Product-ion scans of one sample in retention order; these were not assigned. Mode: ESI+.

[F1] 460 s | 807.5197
strong (>30%): 807.5207
medium (5-30%): 511.2850 509.2780 539.3109 313.2740 540.3202
weak (<5%): 537.2980 805.5156 512.2874 325.2154 563.4634 243.0824 251.2059 510.2671 647.4808 804.4832 404.7139 314.3015

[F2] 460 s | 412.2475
strong (>30%): 343.1789 325.1696 307.1575 371.2053 353.1990
medium (5-30%): 327.1810 337.2071 354.2014 320.2051 335.1963 319.1912 272.1275 293.1784 278.1289 309.2491 395.7235 403.7398 357.2115

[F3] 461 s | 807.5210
strong (>30%): 807.5245
medium (5-30%): 511.2868 509.2722 539.3173
weak (<5%): 313.2700 761.4909 537.2982 412.2462 512.2910 510.2700 319.2199 540.3140 538.2973 243.0813 325.2399 403.7377 762.4812 309.2447

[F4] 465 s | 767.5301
strong (>30%): 587.4627 588.4679 309.2424 325.2346 353.2650
medium (5-30%): 337.2715 589.4720 251.2091 310.2438 279.2330 354.2709 326.2429
weak (<5%): 252.2064 338.2741 223.2058

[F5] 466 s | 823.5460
strong (>30%): 823.5481
medium (5-30%): 525.2980 553.3414 821.5001 777.5134 526.3030
weak (<5%): 313.2701 778.5233 778.0809 429.2083 523.2998 739.1486 184.0757 403.7398 654.4580 657.4294 339.1829 194.0934

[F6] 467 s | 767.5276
strong (>30%): 587.4603 589.4785 590.4845 588.4636 309.2441 353.2663 325.2346 337.2754
medium (5-30%): 279.2302 354.2711 571.4534 261.2266 310.2512 251.2158 338.2746 326.2456 235.1991 591.4835

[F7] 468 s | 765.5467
strong (>30%): 587.4607 589.4802 588.4705 353.2690 309.2398 337.2709 325.2328
medium (5-30%): 590.4784 571.4756 477.3814 338.2818 279.2294 605.4767 313.2741 591.4774 251.2041 478.4020 514.4427

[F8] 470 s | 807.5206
strong (>30%): 805.5080 807.5190
medium (5-30%): 509.2722 537.2994 511.2911 539.3131 510.2702 319.2164
weak (<5%): 313.2725 538.3065 761.4799 243.0800 337.2672 314.2716 643.4694

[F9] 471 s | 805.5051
strong (>30%): 805.5057
medium (5-30%): 509.2713 537.3113
weak (<5%): 319.2216 511.2894 631.5643 510.2720 538.3026 313.2703 411.2312 325.2283 643.4301 802.9330 761.4705 802.7196 243.0887 302.9840 473.2017

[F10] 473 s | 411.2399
strong (>30%): 343.1810 371.2071 353.2028 335.1911 325.1659 307.1529
medium (5-30%): 330.2116 326.1691 354.2119 372.2014 344.1775 405.9973 155.0430 308.1625 330.7318 355.4282 253.0379 358.1976

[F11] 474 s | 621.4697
strong (>30%): 540.0021 477.9923 475.9944 415.9713 287.9510 331.9498
medium (5-30%): 558.0148 393.9690 353.2669 289.9457 391.9713 413.9803 455.9833 603.4643 267.9420 311.9406 353.9606 351.9516

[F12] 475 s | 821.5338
strong (>30%): 821.5334
medium (5-30%): 525.2956 523.2833 553.3235 313.2704
weak (<5%): 551.3121 818.5103 775.4948 552.3325 761.4876 732.5342 526.3047 763.4784 554.3118 819.4726 731.0708 776.5020 342.2373

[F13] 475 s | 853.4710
strong (>30%): 853.4722 583.2490
medium (5-30%): 584.2488 597.2373 270.9885 313.2854 585.2603 850.4416 309.2538 315.1909
weak (<5%): 671.3956 251.2160 494.9390 572.3751 783.5436 454.2592 566.7766 831.4273

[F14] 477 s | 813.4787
strong (>30%): 587.4695 813.4781 588.4720 809.5525 810.5214
medium (5-30%): 349.2303 775.6426 173.1387 411.2546 575.2730 729.5140 811.5353 454.4631 419.2432 727.9200 275.0651 313.2725 533.9845

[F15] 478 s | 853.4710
strong (>30%): 853.4686
medium (5-30%): 583.2499 597.2308 584.2426 329.0289 315.1877 849.4990
weak (<5%): 585.2581 851.5147 673.8259 541.4196 578.2553 581.2442 850.4837 682.8742 595.0908 336.1794 325.1562

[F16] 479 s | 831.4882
strong (>30%): 587.4606 813.4847 588.4633
medium (5-30%): 814.4783 349.2309 575.2405 579.2692 313.2720 353.2589
weak (<5%): 815.4756 589.4673 576.2505 829.4598 314.2716 326.2491 249.0061 443.6970

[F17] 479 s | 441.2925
strong (>30%): 441.2957
medium (5-30%): 393.8490 160.9963 331.2304 336.3313 370.2041 295.1885 273.0811 211.1387 314.1972 325.1447 277.1942 333.2172 204.9877 373.3014 439.2706 163.0083 313.2051

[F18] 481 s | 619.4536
strong (>30%): 619.4528
medium (5-30%): 540.0011 349.2347
weak (<5%): 393.9684 413.9756 558.0092 245.9398 269.9342 475.9986 477.9824 290.9299 415.9810 352.0186 291.9397 293.2084 333.2405 455.9822 496.5713

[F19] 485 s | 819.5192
strong (>30%): 819.5219 523.2846
medium (5-30%): 551.3120
weak (<5%): 524.2951 729.5150 589.4904 815.4584 552.3215 587.4651 643.4482 402.9589 325.2430 817.0568 407.7975 526.3083 622.3924 757.5302 817.8371

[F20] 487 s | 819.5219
strong (>30%): 819.5204
medium (5-30%): 523.2839 551.3126
weak (<5%): 524.2860 552.3121 291.1974 257.1030 525.2823 313.2780 347.2081 279.2356 319.2205 816.5871 815.4930 191.1122 625.4434 325.2367 589.4490

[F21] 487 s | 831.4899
strong (>30%): 587.4601 813.4791 588.4658
medium (5-30%): 814.4776 603.4571 589.4680 604.4559 349.2307 815.4841 313.2707 579.2725 575.2465 353.2619 829.4774
weak (<5%): 291.1900 249.0050 341.0546

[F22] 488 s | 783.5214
strong (>30%): 783.5200 781.5031
medium (5-30%): 497.3162 309.2088 313.2755 780.5092 605.4611 527.2850 305.1706 779.4979 442.2480
weak (<5%): 604.5203 763.1284 516.3530 194.0490 304.1835 498.3034 499.3081

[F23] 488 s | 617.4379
strong (>30%): 617.4368
medium (5-30%): 347.2206 291.1911
weak (<5%): 292.1969 335.2950 615.4056 348.2184 569.0553 293.2137 540.0215 455.9792 281.1562 558.0139 615.9092 612.4453 289.9495 339.0535 570.3181

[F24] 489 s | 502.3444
strong (>30%): 502.3484
medium (5-30%): 227.1359 443.2405 421.8184 189.1171 469.2994 235.0957 208.0514 460.1748 463.3116 229.0750 420.3665 500.2001 438.3556 439.8784 499.3015 500.3637 415.2458

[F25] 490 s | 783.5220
strong (>30%): 783.5209
medium (5-30%): 781.5097 497.3023 309.2055
weak (<5%): 498.3109 527.2714 528.2787 325.2367 618.5331 590.5204 313.2812 591.5127 617.5249 525.2568 779.4969 775.0256 181.1555 239.2383

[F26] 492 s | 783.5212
strong (>30%): 783.5225
medium (5-30%): 781.5043 497.3016 527.2778 608.5573 779.4896
weak (<5%): 498.3031 434.7861 309.2050 592.2330 310.1993 764.0444 780.1739 528.2780 563.3975 590.5082 422.2637 438.3022

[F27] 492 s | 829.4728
strong (>30%): 587.4608 603.4576 813.4773 604.4631
medium (5-30%): 588.4649 291.1948 575.2471 829.4736 814.4772 365.2287 605.4633 353.2619 579.2740 349.2358 827.5472 347.2174 591.2457
weak (<5%): 313.2682

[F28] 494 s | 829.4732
strong (>30%): 587.4608 603.4564 604.4565 813.4775 291.1914
medium (5-30%): 588.4623 829.4705 814.4843 365.2304 605.4612 313.2748 575.2390 349.2280 353.2680 591.2317 579.2753
weak (<5%): 827.5290 589.4617

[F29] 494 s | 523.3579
strong (>30%): 523.3600
medium (5-30%): 440.5204 521.3845 270.1711 482.2579 359.2359 342.3080 381.2875 438.8229 441.3101 190.9889 337.2789 371.2105 398.8364 481.2549 460.2842 236.1133 341.2356

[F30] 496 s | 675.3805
strong (>30%): 675.3811
medium (5-30%): 497.3008 421.1427 313.2780 498.3038 639.4211 672.7507
weak (<5%): 673.5216 419.1382 622.3447 239.2383 549.5334 654.0830 319.2635 235.1152 361.2201 151.1547 397.1660

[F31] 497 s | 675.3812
strong (>30%): 675.3823
medium (5-30%): 497.3094 419.1325 313.2706
weak (<5%): 575.5227 643.8525 239.2285 529.8093 361.1837 608.9167 325.8693 498.3100 528.2698 635.1638 262.0397 553.4255 236.1231 639.3906

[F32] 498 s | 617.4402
strong (>30%): 615.4225
medium (5-30%): 291.1910 347.2189
weak (<5%): 292.1936

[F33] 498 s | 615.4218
strong (>30%): 615.4196
medium (5-30%): 291.1936
weak (<5%): 347.2209 292.1891 348.2301 347.0893 349.2221 253.2509 369.2236 381.2876 442.3284 612.4567 361.3049 267.2661 443.3076 397.1450 471.3869 610.8058

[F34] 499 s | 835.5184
strong (>30%): 587.4619 588.4632 814.4785 789.5109 835.5295
medium (5-30%): 813.4780 575.2458 353.2689 790.5148 815.4897 589.4573 604.4562 605.4569 349.2354 603.4675 591.4938 539.3006 791.5084

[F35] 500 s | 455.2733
strong (>30%): 455.2750
medium (5-30%): 226.9382 453.2952 329.1455 73.9943 368.8807 309.2518 396.2943 337.1853 375.0029 371.1737 414.2592 415.2718 315.1585 345.8672 452.4270 197.0083 348.2065

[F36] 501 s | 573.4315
strong (>30%): 573.4293
medium (5-30%): 308.2549 429.7367 319.2407 313.2667 557.3587 247.1809 370.3145 391.9158 426.0315 279.1398 393.2547 571.3898 364.8394 441.2432 553.1107
weak (<5%): 412.2377 510.7769

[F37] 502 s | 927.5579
strong (>30%): 927.5613
medium (5-30%): 659.3580 671.3214 766.5192 765.4993
weak (<5%): 614.8771 555.2866 660.3736 257.2533 563.2764 630.4813 853.4964 497.3282 757.8196 313.2741 628.1786 746.7001 796.4314

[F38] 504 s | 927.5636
strong (>30%): 927.5654
medium (5-30%): 659.3578 855.4695 660.3655 671.3192 925.8232 465.3416 805.5964 924.5967
weak (<5%): 924.9119 332.8683 737.9294 923.5812 549.3990 680.3612 713.5110 811.6144 914.3378

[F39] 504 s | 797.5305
strong (>30%): 797.5349
medium (5-30%): 795.5270 512.3174 511.3306 441.2922 313.2865 542.3099 418.7344 539.2858 732.1226 465.3445
weak (<5%): 541.2903 593.2454 239.2383 777.5476 312.9283 385.2435 507.3826

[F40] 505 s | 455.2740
strong (>30%): 455.2751 453.3170
medium (5-30%): 315.1597 198.1821 369.2114 229.2777 411.1900 235.1837 259.0866 414.2592 431.0724 316.1616 452.4134 413.2623 416.2726 371.1492 452.2779
weak (<5%): 373.1782

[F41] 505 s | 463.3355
strong (>30%): 463.3352
weak (<5%): 337.2397 351.2101 267.0786 352.2116 434.2413 225.1078 308.1542 324.0078 338.8495

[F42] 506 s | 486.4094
strong (>30%): 474.7977 484.3120 483.2664 442.3150 280.9212 483.3925 319.2640 378.9759 437.1686 425.2424 446.4269 415.2848 283.2336 442.5161
medium (5-30%): 324.8804 261.8437 346.1755

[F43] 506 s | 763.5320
strong (>30%): 313.2706 314.2752 746.5252 455.2677 745.5161 581.4788 563.4689
medium (5-30%): 325.2395 228.0631 583.4813 392.2417 251.2118 385.2686 727.5123 266.2250 761.4791 254.2460 393.0777

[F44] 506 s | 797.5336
strong (>30%): 797.5353 441.2963 795.4958 313.2758
medium (5-30%): 471.8022 235.2032 307.6956 792.0839 646.6862 239.2383 299.1791 459.3274 697.4435 212.1960 793.4928 455.2652 380.2303 581.5059

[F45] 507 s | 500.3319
strong (>30%): 500.3307
medium (5-30%): 395.7489 240.9273 408.2610
weak (<5%): 497.3102 475.1312 322.8728 323.8701 420.8371 498.3911

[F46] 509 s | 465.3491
strong (>30%): 465.3506
medium (5-30%): 463.3338 337.2321 353.2152 349.1945 151.1391
weak (<5%): 257.2430 338.2396 352.9089 462.3242 322.3462 429.4064 460.6946 237.1134 272.8600 354.7555

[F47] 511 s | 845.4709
strong (>30%): 619.4548 282.9825 577.2436 829.4407 803.5209 583.2507 313.2736 591.2288 620.4531 301.0011 841.4955 573.2040 581.2854 799.5106 527.2701 383.2817 713.5280 337.1501

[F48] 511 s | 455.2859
strong (>30%): 315.1611 380.4292 282.8797 300.8738 452.5083 453.2545 210.0934 290.1520 329.1455 246.9805 288.1251 317.8641 243.1885 289.1539
medium (5-30%): 317.9777

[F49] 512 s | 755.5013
strong (>30%): 755.5034
medium (5-30%): 640.4775 594.4682 753.0890 641.4714 753.4944
weak (<5%): 313.2714 595.4733 346.2348 405.2527 753.2990 596.3355 647.7728 248.2143 613.9291 623.4424 340.6707 489.4378

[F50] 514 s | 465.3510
strong (>30%): 465.3493 463.3356
medium (5-30%): 337.2360 338.2321
weak (<5%): 353.2240 343.1459 359.2601 351.1986 225.1078 404.3036

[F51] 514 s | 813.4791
strong (>30%): 587.4607 811.5459 813.4827 588.4642
medium (5-30%): 184.0757 313.2716 497.2965 809.5184 575.2432 810.5307 349.2412 606.0259 565.4741 237.0840 589.4719 803.9508 456.4901 325.2387

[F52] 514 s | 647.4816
strong (>30%): 647.4820
medium (5-30%): 601.4429 377.2646 645.4783 293.2117
weak (<5%): 547.4677 337.2672 602.4419 347.2081 321.2484 324.7311 543.3941 588.6550 538.9009 323.8816 607.3919 279.1504 294.2271

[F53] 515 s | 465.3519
strong (>30%): 465.3499 463.3351 337.2316
medium (5-30%): 338.2300 351.2134

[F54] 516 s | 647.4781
strong (>30%): 647.4839
medium (5-30%): 645.4733
weak (<5%): 602.4453 293.1995 349.2324 321.2439 603.4707 601.4387 207.1197 233.2326 466.3134 551.5078 610.5223 348.2303 275.2026 315.1650 610.3962 345.2984

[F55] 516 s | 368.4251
strong (>30%): 368.4234
medium (5-30%): 324.3239
weak (<5%): 325.1332 326.3297 327.2170 318.1938 365.1439 366.1434 366.3953

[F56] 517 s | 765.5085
strong (>30%): 765.5062
medium (5-30%): 495.2812 511.2894 763.4918 496.2872 226.0748 761.6675 762.5110 311.2729 446.0903 472.3147 591.4886 431.2577 512.2836
weak (<5%): 447.3298 583.0388 265.2275 621.3909

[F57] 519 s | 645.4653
strong (>30%): 645.4641
medium (5-30%): 642.4232 319.2313 291.1923 600.4455 599.4356 264.1593
weak (<5%): 254.2155 641.4124 547.4523 261.1222 635.8226 321.2484 600.9834 453.2137 459.3274 589.1036 320.9057

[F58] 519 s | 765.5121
strong (>30%): 763.4947 765.5038 511.2820
medium (5-30%): 495.2959 273.0811 762.4893 509.2734 311.2617 748.5128 512.2681 376.0035 576.3777 638.4131 516.3385 586.3991 313.2976 365.7166 305.1738

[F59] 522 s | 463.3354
strong (>30%): 463.3344
medium (5-30%): 351.2103
weak (<5%): 352.2068 461.3487 337.2321 239.0905 353.2204 446.4000 272.8600 449.1112 343.2876 222.9135 267.0682 281.2311 349.1725 313.0636 459.4367 239.1989

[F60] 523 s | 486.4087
strong (>30%): 483.3637 484.3674
medium (5-30%): 466.8997 441.2950 392.1683 207.0738 342.3434 443.3015 439.2960 301.1339 340.1884 217.9921 249.1089 315.1650 361.2806 229.2680 484.1356
weak (<5%): 467.2441

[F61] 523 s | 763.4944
strong (>30%): 763.4947
medium (5-30%): 495.2826 509.2609 761.6160
weak (<5%): 591.4886 305.1738 531.7772 761.4861 601.4406 434.2812 760.9688 761.8259 313.2667 760.5068 511.2813 729.4738 332.1941 482.1180

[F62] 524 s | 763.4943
strong (>30%): 763.4963
medium (5-30%): 495.2866 509.2659 761.5178 313.2745
weak (<5%): 497.2934 243.0791 602.4376 481.1107 686.4604 697.4098 606.3712 291.1906 716.3915 750.5022 760.8081 188.0929 292.1909

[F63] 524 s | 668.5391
strong (>30%): 622.0283 587.4716
medium (5-30%): 309.2361 325.2327 665.8245 311.2954 446.2788 353.2683 622.3765 634.0718 665.5021 300.8795 588.4584 326.2606 589.4333 557.9938 624.0433 386.2577

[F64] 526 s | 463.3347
strong (>30%): 463.3362
medium (5-30%): 351.2147 353.2255
weak (<5%): 354.2311 444.2745 402.3322 321.1456 403.3557 379.6711 419.2563 234.9296 353.9036 457.4440 328.1401 360.8325 447.3568 324.8459 371.2351

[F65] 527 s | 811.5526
strong (>30%): 811.5500
medium (5-30%): 809.5354 587.4568 497.3054 313.2756 563.4614 555.3086 588.4746
weak (<5%): 337.2362 564.4623 314.2737 731.4872 809.1812 808.5144 325.2351 565.4708 338.2306 498.3064

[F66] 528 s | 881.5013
strong (>30%): 881.5017
medium (5-30%): 583.2509 811.5442 879.5521 763.4908 270.9884 343.2286 625.2612 329.0229 835.4563
weak (<5%): 799.8867 584.2513 748.8790 366.2288 585.2641 493.2745 745.9512 327.2170

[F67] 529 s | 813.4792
strong (>30%): 811.5485
medium (5-30%): 587.4608 809.5341 810.5308 497.3050 811.7294 498.3162 589.4671 555.3129 575.2513 719.7567 565.4686
weak (<5%): 239.2285 537.3336 588.4664 325.2252 801.5848 167.9692

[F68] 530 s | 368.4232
strong (>30%): 368.4245
medium (5-30%): 324.3272
weak (<5%): 323.8472 366.2200 294.8617 365.1195 303.8945 325.3172 248.2344 366.8756 206.9179 365.3997 325.0528 307.3156

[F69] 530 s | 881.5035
strong (>30%): 881.5007
medium (5-30%): 583.2483 763.4921 764.5135 447.3282 270.9877 879.5374 625.2668 584.2542 329.0298 313.2737
weak (<5%): 801.4043 585.2518 825.2552 811.5737 297.1538 497.3022 690.5583

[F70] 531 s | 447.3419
strong (>30%): 447.3402
medium (5-30%): 406.2028 445.3715 444.4385 389.2577 445.2268 399.2311 431.3504 327.2401 444.2491 404.3036 430.2390 431.2048

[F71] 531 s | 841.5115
strong (>30%): 615.5075 447.3379 448.3411 414.2617 838.5034 413.2616 756.5216
medium (5-30%): 839.5176 301.1449 449.3570 616.4912 577.1126 286.0945 745.0636 674.0907 331.1956 461.9268 244.9012

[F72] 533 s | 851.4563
strong (>30%): 851.4571 583.2490
medium (5-30%): 584.2520 270.9887 595.2095 597.2246 329.0338 313.1717
weak (<5%): 596.2176 563.4530 301.2115 849.5269 313.2732 598.2300 481.3010 463.3251 585.2516 848.5228

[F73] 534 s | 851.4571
strong (>30%): 851.4561 583.2502
medium (5-30%): 584.2535 595.2126 329.0263
weak (<5%): 270.9841 585.2473 597.2211 596.2075 313.1706 847.5432 823.5530 282.2047 330.0279 669.6130 702.4767 704.4874 849.5606

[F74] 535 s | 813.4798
strong (>30%): 811.5523
medium (5-30%): 497.3022 810.5321 587.4630 555.3287 809.5541 683.4301
weak (<5%): 313.2861 338.2349 315.2748 662.4404 427.1895 565.4783 595.8201 779.5219 337.2244 584.4557 649.5099

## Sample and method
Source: Cyanobacteria
Acquired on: microTOF LC
Preparation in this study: Crude extracts and 75% and 100% MeOH fractions after C8 chromatography; analysed by LC-MS on a microTOF LC instrument.
Setting: freshwater
Material: culture extract
Method: microTOF LC
Project: Freshwater Cyanobacteria Crudes and Fractions University of Hawaii at Manoa
Keywords: Freshwater Cyanobacteria
